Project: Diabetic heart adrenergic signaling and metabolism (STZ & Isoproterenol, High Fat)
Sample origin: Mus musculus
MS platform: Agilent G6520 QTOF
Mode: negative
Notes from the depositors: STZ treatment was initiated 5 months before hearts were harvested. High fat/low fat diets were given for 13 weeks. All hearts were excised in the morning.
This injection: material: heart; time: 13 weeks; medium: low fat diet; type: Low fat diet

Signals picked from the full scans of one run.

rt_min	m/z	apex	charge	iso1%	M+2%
1.54	627.506	5.4e3	-	-	-
1.58	766.509	1.4e4	1	49	17
1.58	774.513	1.1e4	1	56	17
1.61	626.503	1.2e4	-	-	-
1.61	628.505	6.2e3	1	40	-
1.84	577.317	9.4e3	-	-	-
1.84	575.303	5.9e3	-	-	-
1.86	315.080	4.8e3	-	-	-
1.87	313.082	1.1e4	-	-	-
1.89	554.316	2.9e4	1	30	-
1.91	556.300	2.7e4	1	30	23
1.91	626.320	1.9e4	1	40	-
1.91	628.307	1.6e4	1	38	26
1.91	578.312	1.5e4	1	51	102
1.92	602.292	1.7e4	1	37	81
1.92	409.217	1.3e4	1	24	7
1.92	582.329	9.4e3	1	35	42
1.92	435.233	8.2e3	1	31	-
1.92	480.288	7.5e3	-	-	-
1.92	481.214	6.9e3	1	31	-
1.92	552.293	6.9e3	1	45	-
1.92	457.216	4.5e3	1	29	-
1.94	530.279	1.7e4	1	30	35
1.94	627.505	7.5e3	-	-	-
1.94	461.268	6.9e3	-	-	-
1.94	433.219	6.1e3	1	31	-
1.94	437.242	5.7e3	1	30	-
1.96	415.286	2.4e4	1	26	-
1.96	727.965	5.3e3	-	-	-
1.99	995.975	2.8e4	1	26	5
2.01	309.207	1.5e4	1	25	-
2.01	277.107	1.4e4	-	-	-
2.01	327.217	1.3e4	-	-	-
2.01	305.232	5.5e3	-	-	-
2.02	413.271	1.5e4	1	28	-
2.02	445.167	1.2e4	1	32	8
2.02	389.257	8.4e3	1	26	-
2.02	242.163	5.0e3	1	20	-
2.04	331.248	7.0e3	1	28	-
2.06	284.252	6.7e3	-	-	-
2.07	285.208	1.0e4	1	26	-
2.07	163.051	5.9e3	1	9	-
2.07	253.203	4.6e3	1	21	-
2.09	336.310	2.3e4	1	30	6
2.09	121.032	2.3e4	1	8	-
2.09	59.009	1.9e4	-	-	-
2.09	309.259	1.1e4	1	27	-
2.09	473.199	5.1e3	1	35	-
2.11	281.234	1.6e5	1	20	-
2.11	283.248	3.1e4	-	-	-
2.11	329.234	1.9e4	1	26	-
2.11	303.217	1.3e4	1	21	-
2.11	461.338	6.4e3	1	35	-
2.11	311.222	4.7e3	1	25	-
2.12	255.219	1.2e5	1	18	2
2.12	279.218	1.0e5	1	19	-
2.12	223.016	1.7e4	1	20	15
2.12	239.047	1.2e4	1	20	-
2.12	405.138	1.1e4	1	37	-
2.12	590.527	9.7e3	-	-	-
2.12	618.557	9.6e3	1	43	-
2.12	641.546	7.9e3	-	-	-
2.12	646.587	6.2e3	1	50	-
2.12	642.549	5.7e3	-	-	-
2.12	650.547	5.2e3	-	-	-
2.12	725.508	5.2e3	1	61	-
2.12	285.085	4.8e3	-	-	-
2.12	311.275	4.5e3	1	27	-
2.14	297.032	1.2e4	1	31	20
2.14	165.031	1.1e4	1	14	-
2.14	727.519	6.6e3	1	59	-
2.14	551.315	5.1e3	-	-	-
2.14	706.604	5.1e3	-	-	-
2.17	790.509	7.8e4	1	51	18
2.17	626.503	3.6e4	-	-	-
2.17	822.550	1.1e4	1	44	-
2.17	768.516	1.1e4	1	19	-
2.17	793.557	7.4e3	1	60	-
2.17	802.544	6.5e3	1	67	24
2.17	844.536	4.5e3	-	-	-
2.19	677.478	3.8e4	-	-	-
2.19	703.479	3.4e4	1	48	55
2.19	679.485	3.3e4	-	-	-
2.19	391.243	1.5e4	1	25	-
2.19	279.030	1.1e4	1	16	33
2.19	393.249	7.5e3	1	23	19
2.19	651.468	6.4e3	-	-	-
2.19	421.125	4.6e3	1	23	35
2.21	631.465	1.4e4	1	35	16
2.21	680.508	1.4e4	-	-	-
2.22	670.562	1.2e4	1	45	42
2.22	731.507	4.8e3	1	48	-
2.24	627.453	1.0e5	1	40	57
2.26	684.568	3.7e4	1	49	29
2.26	659.506	1.0e4	1	41	-
2.29	653.466	2.8e5	1	42	-
2.29	655.473	1.5e5	-	-	-
2.29	657.507	4.2e4	-	-	-
2.31	709.914	5.4e3	1	19	-
2.32	682.562	4.9e4	-	-	-
2.32	683.554	2.6e4	-	-	-
2.32	134.885	7.9e3	-	-	-
2.34	955.938	4.6e5	1	19	33
2.34	658.531	2.7e4	-	-	-
2.34	614.503	2.3e4	1	42	39
2.34	659.525	1.1e4	1	32	-
2.35	441.113	2.3e4	1	33	42
2.35	982.955	2.0e4	1	23	5
2.35	681.494	1.7e4	-	-	-
2.35	119.028	1.5e4	1	9	-
2.35	642.532	8.3e3	1	48	40
2.35	1017.185	6.8e3	1	70	51
2.35	640.518	6.4e3	-	-	-
2.35	1015.186	5.6e3	1	99	-
2.37	211.067	6.3e3	1	15	-
2.37	116.920	5.3e3	-	-	-
2.39	313.083	4.7e4	1	14	38
2.39	264.146	4.5e4	1	18	-
2.39	355.093	7.7e3	-	-	-
2.40	530.280	1.2e5	1	26	34
2.40	277.107	1.7e4	1	16	-
2.40	1097.604	7.9e3	1	58	-
2.40	1125.632	7.2e3	-	-	-
2.40	592.338	7.0e3	2	63	-
2.40	327.216	6.8e3	1	23	-
2.42	626.321	1.9e5	1	35	36
2.42	552.291	3.8e4	1	32	-
2.42	121.033	2.8e4	-	-	-
2.42	481.216	1.7e4	1	26	-
2.42	528.283	1.5e4	1	32	-
2.42	598.296	9.7e3	1	35	-
2.42	1121.630	7.4e3	1	56	82
2.42	483.230	6.5e3	1	35	-
2.42	976.535	5.5e3	1	51	50
2.42	1149.663	4.7e3	1	48	50
2.42	303.218	4.6e3	-	-	-
2.42	542.303	4.5e3	-	-	-
2.44	580.333	1.4e5	1	29	-
2.44	506.303	2.0e4	1	40	-
2.44	504.288	1.8e4	1	36	-
2.44	433.217	1.6e4	1	23	-
2.44	538.327	9.4e3	-	-	-
2.44	297.228	7.1e3	-	-	-
2.44	152.986	7.1e3	-	-	-
2.44	457.215	6.5e3	1	33	-
2.44	459.230	5.8e3	-	-	-
2.44	461.246	5.8e3	1	44	-
2.44	1101.653	5.2e3	-	-	-
2.44	608.362	5.0e3	1	36	-
2.44	1073.625	4.5e3	1	62	-
2.45	554.322	4.6e5	1	28	-
2.45	556.304	1.4e5	1	26	64
2.45	480.289	7.5e4	1	27	5
2.45	409.217	6.0e4	1	22	5
2.45	435.232	3.2e4	1	26	-
2.45	1077.660	1.2e4	1	56	42
2.45	568.336	8.8e3	1	35	-
2.45	1049.627	8.5e3	1	58	63
2.45	540.315	7.3e3	1	29	-
2.45	930.548	5.8e3	1	57	-
2.45	928.533	4.4e3	1	60	-
2.47	582.352	3.4e5	1	29	-
2.47	584.337	8.6e4	1	29	7
2.47	508.319	5.3e4	1	27	-
2.47	437.247	5.0e4	1	24	5
2.47	494.303	1.5e4	1	32	-
2.47	932.563	1.5e4	1	54	16
2.47	463.263	1.2e4	-	-	-
2.47	522.334	1.1e4	1	29	9
2.47	1053.624	1.0e4	1	59	48
2.47	904.533	9.8e3	1	48	18
2.47	946.579	6.2e3	1	52	16
2.47	1025.595	5.6e3	1	53	55
2.47	1105.697	5.0e3	1	54	24
2.47	958.576	5.0e3	1	51	-
2.47	468.228	4.6e3	-	-	-
2.47	596.365	4.5e3	1	36	-
2.49	560.308	2.8e4	1	27	-
2.49	134.038	8.5e3	1	10	-
2.49	241.070	8.2e3	-	-	-
2.49	960.593	6.1e3	1	53	22
2.49	180.008	5.3e3	-	-	-
2.49	1081.653	5.2e3	1	51	45
2.49	590.287	4.9e3	1	41	-
2.50	277.045	1.0e4	-	-	-
2.54	111.012	2.3e4	-	-	-
2.77	489.255	9.1e3	1	34	7
2.80	279.025	6.4e4	1	12	36
2.82	243.049	4.3e4	1	11	-
2.87	582.213	2.0e4	1	30	48
2.89	546.238	6.1e3	1	29	-
2.90	327.217	2.3e4	1	26	-
2.92	524.257	6.7e5	1	29	17
2.92	1049.527	2.0e4	1	65	48
2.92	473.262	6.2e3	1	49	-
2.92	1071.508	5.2e3	1	76	52
2.94	421.209	5.3e5	1	22	7
2.94	1025.526	7.5e3	1	62	-
2.95	303.218	5.8e3	1	25	-
2.97	500.258	1.1e5	1	28	11
2.97	121.022	7.0e3	1	15	-
2.97	1003.542	5.1e3	1	61	-
2.98	462.279	3.3e4	1	27	-
2.98	1005.560	6.4e3	1	55	28
2.98	207.058	5.1e3	-	-	-
3.00	1005.556	6.5e3	1	54	28
3.00	196.027	4.6e3	1	14	-
3.02	476.258	5.2e4	1	26	-
3.02	368.960	3.3e4	1	7	-
3.02	412.949	5.2e3	-	-	-
3.03	478.274	1.3e5	1	25	-
3.03	436.265	5.4e4	1	23	5
3.07	464.294	2.1e4	-	-	-
3.07	293.165	1.2e4	1	17	8
3.07	536.228	5.1e3	1	39	-
3.08	480.290	2.4e5	1	25	5
3.08	452.259	1.1e5	1	25	5
3.08	283.250	1.2e4	1	20	-
3.10	309.159	6.7e3	1	14	-
3.12	538.244	9.9e3	1	29	51
3.12	450.248	7.5e3	-	-	-
3.12	510.216	5.1e3	1	26	40
3.18	465.286	8.5e4	1	32	10
3.18	339.184	2.5e4	1	23	7
3.20	265.134	3.0e4	1	16	6
3.20	865.475	5.0e3	1	53	-
3.23	163.051	8.9e3	-	-	-
3.25	239.054	5.6e3	1	11	-
3.27	325.169	1.1e5	1	21	7
3.27	134.039	1.2e4	-	-	-
3.27	207.127	1.1e4	1	13	-
3.32	841.477	6.6e3	1	51	-
3.33	311.154	1.3e5	1	19	7
3.33	183.001	5.3e3	1	22	-
3.35	309.131	9.2e3	1	21	-
3.42	390.250	1.3e4	-	-	-
3.42	838.501	6.0e3	1	53	-
3.43	297.138	4.8e4	1	19	7
3.43	817.472	1.6e4	1	48	-
3.47	388.234	8.0e3	1	25	-
3.47	242.065	6.9e3	-	-	-
3.48	862.526	4.7e3	-	-	-
3.50	386.220	8.6e3	1	23	-
3.50	867.502	8.0e3	1	51	-
3.52	362.220	6.2e3	-	-	-
3.53	979.982	1.2e5	-	-	-
3.57	793.478	7.5e3	1	53	-
3.57	157.027	5.5e3	-	-	-
3.60	405.138	6.7e3	-	-	-
3.65	355.248	8.9e4	1	25	-
3.65	357.263	8.2e4	1	25	-
3.66	888.543	3.2e4	1	56	57
3.70	285.244	8.1e3	1	25	-
3.70	367.216	5.8e3	-	-	-
3.71	864.502	3.5e4	1	55	49
3.71	359.278	2.4e4	1	26	-
3.71	364.197	5.0e3	-	-	-
3.73	327.218	2.2e6	1	25	-
3.73	329.233	1.2e6	1	24	-
3.73	365.203	1.2e4	1	28	-
3.73	509.291	5.5e3	1	29	-
3.75	507.276	1.0e4	1	32	-
3.75	1156.755	6.2e3	1	81	-
3.76	331.249	7.9e5	1	23	-
3.76	333.263	1.1e5	1	22	-
3.76	363.194	1.7e4	-	-	-
3.76	814.504	6.4e3	-	-	-
3.78	130.079	6.7e4	1	7	1
3.78	769.475	1.3e4	1	51	-
3.80	325.201	6.9e3	1	33	-
3.81	319.249	5.2e3	-	-	-
3.85	335.279	2.1e4	1	26	-
3.86	1132.755	6.2e3	1	80	61
3.88	303.218	2.3e6	1	23	-
3.88	305.234	7.6e5	1	20	-
3.88	307.249	3.2e5	1	21	-
3.88	259.230	5.8e3	1	25	-
3.91	483.276	1.0e4	1	33	-
3.93	819.488	1.4e4	1	56	-
3.93	339.193	9.2e3	1	26	-
3.95	309.265	4.5e5	1	21	-
3.95	301.203	5.5e4	1	23	-
3.95	323.279	6.2e3	1	28	-
3.96	295.250	4.3e4	1	23	-
3.96	293.234	7.2e3	1	28	-
3.96	341.197	5.5e3	-	-	-
4.00	736.491	5.4e3	1	50	25
4.01	377.218	8.3e3	1	30	-
4.03	281.235	7.0e6	1	21	-
4.03	1110.770	1.7e4	1	65	44
4.05	461.292	1.1e4	1	30	-
4.05	583.447	7.3e3	1	40	-
4.05	585.462	5.4e3	1	46	-
4.08	283.250	1.2e6	1	19	2
4.08	337.295	5.5e4	1	24	4
4.08	297.262	1.7e4	-	-	-
4.08	179.045	1.6e4	1	9	-
4.08	1108.756	1.3e4	1	76	-
4.08	459.277	1.3e4	1	29	-
4.08	1086.769	8.3e3	1	60	-
4.08	792.518	5.3e3	-	-	-
4.08	186.996	5.0e3	-	-	-
4.10	279.219	7.4e6	1	21	-
4.10	774.515	1.1e5	1	50	14
4.10	766.510	8.5e4	1	46	14
4.10	821.501	5.5e3	-	-	-
4.10	581.431	4.8e3	1	46	-
4.11	215.021	4.5e4	-	-	-
4.11	795.489	1.3e4	1	49	17
4.11	375.206	5.8e3	1	31	-
4.13	267.219	5.8e4	1	19	-
4.13	269.235	5.4e4	1	19	-
4.13	217.019	1.7e4	-	-	-
4.13	1084.756	1.2e4	1	65	-
4.15	277.204	6.7e5	1	19	-
4.16	1060.756	5.7e3	1	68	41
4.16	275.188	4.4e3	-	-	-
4.18	255.220	5.1e6	1	18	2
4.18	311.279	3.7e4	1	23	4
4.20	1176.195	1.3e4	1	39	11
4.20	351.205	9.4e3	1	23	16
4.20	265.204	7.4e3	1	26	-
4.21	253.205	1.2e6	1	18	-
4.21	113.017	5.7e3	-	-	-
4.23	351.309	4.9e3	1	27	-
4.25	816.502	6.4e3	1	54	43
4.26	251.188	1.1e5	1	17	-
4.26	241.204	5.0e4	1	16	-
4.26	249.173	1.7e4	1	19	-
4.26	343.211	9.6e3	1	27	-
4.26	89.019	4.9e3	-	-	-
4.28	295.214	2.2e4	-	-	-
4.28	239.188	8.0e3	1	15	-
4.28	181.061	4.8e3	-	-	-
4.31	296.120	9.2e3	-	-	-
4.36	227.189	3.6e5	1	15	2
4.36	771.488	1.8e4	1	50	16
4.36	325.294	5.0e3	1	27	-
4.39	319.212	2.9e4	1	22	-
4.39	269.200	1.0e4	-	-	-
4.41	293.197	8.4e3	1	22	-
4.41	511.282	7.8e3	1	25	10
4.43	225.173	5.8e4	1	17	-
4.43	509.267	2.3e4	1	28	-
4.43	321.227	5.3e3	1	20	-
4.44	116.064	4.9e5	1	6	-
4.44	237.173	9.3e4	1	17	-
4.46	310.111	1.3e4	-	-	-
4.48	367.089	1.7e4	1	15	-
4.49	267.184	1.2e4	1	18	-
4.51	223.158	3.7e4	1	15	-
4.51	405.138	1.1e4	-	-	-
4.51	152.034	6.1e3	1	13	-
4.51	508.256	5.1e3	-	-	-
4.53	213.174	6.5e3	1	21	-
4.54	166.019	6.1e3	-	-	-
4.56	365.325	1.5e4	1	30	6
4.58	507.252	1.8e4	-	-	-
4.59	299.242	4.6e3	1	22	-
4.68	483.252	2.2e4	1	26	5
4.69	339.311	1.3e4	-	-	-
4.69	243.183	5.0e3	-	-	-
4.73	199.159	3.6e4	1	15	-
4.73	295.213	2.3e4	1	22	-
4.73	297.229	1.2e4	1	24	-
4.73	241.169	1.1e4	1	17	-
4.81	197.143	6.6e3	-	-	-
4.83	135.022	8.6e4	1	7	-
4.84	239.152	1.1e4	1	17	-
4.86	164.061	2.8e4	1	11	-
4.89	203.071	1.6e4	1	15	-
4.91	188.010	1.0e4	-	-	-
4.99	293.163	1.8e4	1	19	-
5.02	283.099	4.1e4	-	-	-
5.02	271.214	5.3e3	1	22	-
5.11	978.943	6.1e3	-	-	-
5.11	215.153	5.9e3	1	17	-
5.12	364.214	6.1e3	1	21	-
5.14	88.034	5.9e4	1	5	-
5.14	148.034	5.1e3	-	-	-
5.16	299.073	5.9e3	1	16	-
5.21	213.137	5.9e3	1	16	-
5.21	284.101	5.1e3	-	-	-
5.24	840.517	4.4e4	1	51	-
5.24	112.044	1.1e4	-	-	-
5.24	171.128	1.0e4	1	11	-
5.27	935.590	4.8e4	1	57	20
5.29	472.158	1.1e4	-	-	-
5.31	130.054	5.4e4	-	-	-
5.37	864.543	5.1e4	-	-	-
5.46	865.546	2.7e4	-	-	-
5.51	1073.601	4.5e3	-	-	-
5.52	745.473	5.8e4	1	46	13
5.54	771.487	6.6e3	-	-	-
5.55	1072.597	7.0e3	-	-	-
5.57	420.106	1.0e4	-	-	-
5.60	267.060	2.7e5	1	13	2
5.62	303.035	1.3e4	1	15	-
5.64	291.152	1.6e4	-	-	-
5.64	890.558	5.1e3	-	-	-
